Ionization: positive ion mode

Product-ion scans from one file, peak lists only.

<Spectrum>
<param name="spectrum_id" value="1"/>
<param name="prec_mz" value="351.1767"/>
<mz>70.0657 72.0812 84.0450 84.0816 84.9604 86.0972 95.0610 110.0718 130.0507 134.0971 136.0654 140.0026 152.0576 167.9981</mz>
<relInt>38 25 100 47 23 15 22 31 45 45 11 11 14 23</relInt>
</Spectrum>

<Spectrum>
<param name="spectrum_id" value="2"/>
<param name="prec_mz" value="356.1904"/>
<mz>70.0657 72.0812 84.0450 84.0816 84.9604 86.0972 95.0610 110.0718 130.0507 134.0971 136.0654 140.0026 152.0576 167.9981</mz>
<relInt>38 25 100 47 23 15 22 31 45 45 11 11 14 23</relInt>
</Spectrum>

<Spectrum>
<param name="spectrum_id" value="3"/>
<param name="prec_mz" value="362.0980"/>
<mz>70.0657 72.0812 84.0450 84.0816 84.9604 86.0972 95.0610 110.0718 130.0507 134.0971 136.0654 140.0026 152.0576 167.9981</mz>
<relInt>38 25 100 47 23 15 22 31 45 45 11 11 14 23</relInt>
</Spectrum>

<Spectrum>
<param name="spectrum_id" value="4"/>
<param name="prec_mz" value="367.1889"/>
<mz>70.0657 72.0812 84.0450 84.0816 86.0972 95.0610 110.0718 119.0498 130.0507 134.0971 136.0654 140.0026 152.0576 167.9981</mz>
<relInt>38 25 100 47 15 22 31 8 45 45 11 11 14 23</relInt>
</Spectrum>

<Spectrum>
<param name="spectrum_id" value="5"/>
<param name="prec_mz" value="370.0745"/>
<mz>70.0657 72.0812 84.0450 84.0816 86.0972 95.0610 110.0718 129.1031 130.0507 134.0971 136.0654 140.0026 152.0576 167.9981</mz>
<relInt>38 25 100 47 15 22 31 8 45 45 11 11 14 23</relInt>
</Spectrum>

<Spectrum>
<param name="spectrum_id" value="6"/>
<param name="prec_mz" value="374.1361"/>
<mz>70.0657 72.0812 84.0450 84.9604 86.0972 95.0610 110.0718 119.0498 130.0507 134.0971 136.0654 140.0026 152.0576 167.9981</mz>
<relInt>26 17 100 16 10 15 21 5 31 31 8 7 10 16</relInt>
</Spectrum>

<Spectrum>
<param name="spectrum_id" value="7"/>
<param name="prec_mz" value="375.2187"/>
<mz>70.0657 72.0812 84.0450 84.0816 86.0972 95.0610 110.0718 119.0498 130.0507 134.0971 136.0654 140.0026 152.0576 167.9981</mz>
<relInt>38 25 100 47 15 22 31 8 45 45 11 11 14 23</relInt>
</Spectrum>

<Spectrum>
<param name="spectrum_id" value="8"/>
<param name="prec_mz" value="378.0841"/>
<mz>70.0657 72.0812 84.0450 84.0816 84.9604 86.0972 95.0610 110.0718 130.0507 134.0971 136.0654 140.0026 152.0576 167.9981</mz>
<relInt>38 25 100 47 23 15 22 31 45 45 11 11 14 23</relInt>
</Spectrum>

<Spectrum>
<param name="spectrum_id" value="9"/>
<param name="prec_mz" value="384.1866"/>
<mz>70.0657 72.0812 84.0450 84.0816 84.9604 86.0972 95.0610 110.0718 130.0507 134.0971 136.0654 140.0026 152.0576 167.9981</mz>
<relInt>38 25 100 47 23 15 22 31 45 45 11 11 14 23</relInt>
</Spectrum>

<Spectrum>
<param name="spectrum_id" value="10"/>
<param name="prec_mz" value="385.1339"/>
<mz>70.0657 72.0812 84.0450 84.9604 86.0972 95.0610 110.0718 119.0498 130.0507 134.0971 136.0654 140.0026 152.0576 167.9981</mz>
<relInt>26 17 100 16 10 15 21 5 31 31 8 7 10 16</relInt>
</Spectrum>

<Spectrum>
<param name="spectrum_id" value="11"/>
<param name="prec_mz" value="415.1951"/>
<mz>70.0657 72.0812 84.0450 84.0816 84.9604 86.0972 95.0610 110.0718 130.0507 134.0971 136.0654 140.0026 152.0576 167.9981</mz>
<relInt>38 25 100 47 23 15 22 31 45 45 11 11 14 23</relInt>
</Spectrum>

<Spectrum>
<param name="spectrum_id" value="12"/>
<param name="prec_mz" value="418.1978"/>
<mz>70.0657 72.0812 84.0450 84.0816 86.0972 95.0610 110.0718 119.0498 130.0507 134.0971 136.0654 140.0026 152.0576 167.9981</mz>
<relInt>38 25 100 47 15 22 31 8 45 45 11 11 14 23</relInt>
</Spectrum>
